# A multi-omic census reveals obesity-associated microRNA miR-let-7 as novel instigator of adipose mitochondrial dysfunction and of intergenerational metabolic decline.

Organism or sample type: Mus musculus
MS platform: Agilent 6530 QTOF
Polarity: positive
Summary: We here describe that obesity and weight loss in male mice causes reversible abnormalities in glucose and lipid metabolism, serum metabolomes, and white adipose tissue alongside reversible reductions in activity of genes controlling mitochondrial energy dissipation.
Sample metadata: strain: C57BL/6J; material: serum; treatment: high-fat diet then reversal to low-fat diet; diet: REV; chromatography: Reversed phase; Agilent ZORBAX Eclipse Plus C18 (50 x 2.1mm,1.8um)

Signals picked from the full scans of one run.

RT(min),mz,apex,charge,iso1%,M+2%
3.89,229.154,1.1e3,-,-,-
3.89,194.123,8.8e2,-,-,-
3.89,173.080,2.3e3,-,-,-
3.89,85.030,1.0e3,-,-,-
3.91,495.157,3.3e3,1,20,-
3.91,473.178,9.6e2,-,-,-
3.91,159.968,9.0e2,-,-,-
3.91,157.083,3.0e3,-,-,-
3.91,199.144,2.2e3,1,20,-
3.91,167.013,1.5e3,-,-,-
3.91,123.060,9.8e2,-,-,-
3.91,199.027,8.3e2,-,-,-
3.92,305.125,1.0e3,-,-,-
3.92,263.077,1.0e3,-,-,-
3.92,260.108,6.9e2,-,-,-
3.92,1041.436,1.7e3,-,-,-
3.92,223.990,1.4e3,-,-,-
3.92,389.205,7.7e2,-,-,-
3.93,445.121,3.5e3,-,-,-
3.93,461.088,1.7e3,-,-,-
3.93,400.252,1.4e3,-,-,-
3.93,327.103,1.1e3,-,-,-
3.93,274.126,8.3e2,-,-,-
3.93,524.248,6.8e2,-,-,-
3.93,136.049,2.4e3,-,-,-
3.93,184.987,9.4e2,-,-,-
3.93,90.008,8.8e2,-,-,-
3.93,247.119,8.4e2,-,-,-
3.93,139.965,8.3e2,-,-,-
3.93,142.962,7.2e2,-,-,-
3.94,316.136,3.3e3,-,-,-
3.94,406.205,1.6e3,-,-,-
3.94,98.983,9.5e2,-,-,-
3.94,243.082,8.2e2,-,-,-
3.94,91.505,7.5e2,-,-,-
3.94,384.222,3.1e3,-,-,-
3.94,136.052,2.0e3,-,-,-
3.94,229.154,1.6e3,-,-,-
3.94,81.938,1.6e3,-,-,-
3.95,235.118,2.0e3,-,-,-
3.95,250.110,1.7e3,-,-,-
3.95,159.001,1.2e3,-,-,-
3.95,60.046,8.5e2,-,-,-
3.95,341.190,7.5e2,-,-,-
3.95,205.097,7.0e2,-,-,-
3.95,231.171,2.4e3,-,-,-
3.95,110.011,1.1e3,-,-,-
3.95,154.969,1.0e3,-,-,-
3.95,128.072,8.4e2,-,-,-
3.95,151.037,8.0e2,-,-,-
3.95,131.931,7.6e2,-,-,-
3.96,298.097,4.2e3,-,-,-
3.96,318.152,3.4e3,-,-,-
3.96,421.147,3.1e3,-,-,-
3.96,165.114,2.0e3,-,-,-
3.96,280.130,1.8e3,-,-,-
3.96,443.134,1.6e3,-,-,-
3.96,167.012,1.3e3,-,-,-
3.96,156.044,8.8e2,-,-,-
3.96,130.964,7.3e2,-,-,-
3.97,172.958,1.1e3,-,-,-
3.97,196.126,8.5e2,-,-,-
3.97,180.991,7.7e2,-,-,-
3.97,218.106,7.2e2,-,-,-
3.97,151.096,9.0e2,-,-,-
3.97,732.942,7.6e2,-,-,-
3.97,207.982,7.3e2,-,-,-
3.98,709.793,2.2e3,-,-,-
3.98,276.179,1.7e3,-,-,-
3.98,827.925,1.3e3,3,155,-
3.98,133.087,4.0e3,-,-,-
3.98,709.939,3.7e3,-,-,-
3.98,710.080,2.5e3,-,-,-
3.98,89.060,2.4e3,-,-,-
3.98,139.053,2.0e3,-,-,-
3.98,993.501,9.9e2,-,-,-
3.98,710.499,9.5e2,-,-,-
3.98,116.070,9.5e2,-,-,-
3.98,855.255,8.5e2,-,-,-
3.98,827.760,8.2e2,-,-,-
3.99,710.219,2.4e3,-,-,-
3.99,828.094,2.1e3,3,82,-
3.99,177.112,1.6e3,-,-,-
3.99,710.357,1.5e3,-,-,-
3.99,621.317,9.2e2,-,-,-
4.00,413.141,3.2e3,-,-,-
4.00,321.154,3.0e3,1,23,-
4.00,223.116,2.9e3,-,-,-
4.00,242.013,2.0e3,-,-,-
4.00,129.054,1.6e3,-,-,-
4.00,111.044,1.2e3,-,-,-
4.00,539.185,1.1e3,-,-,-
4.00,149.987,8.6e2,-,-,-
4.00,72.937,8.0e2,-,-,-
4.00,585.795,3.2e3,2,76,-
4.00,90.509,1.1e3,-,-,-
4.00,317.195,7.6e2,-,-,-
4.01,235.118,1.9e3,-,-,-
4.02,313.068,2.1e3,-,-,-
4.02,786.162,1.3e3,1,48,-
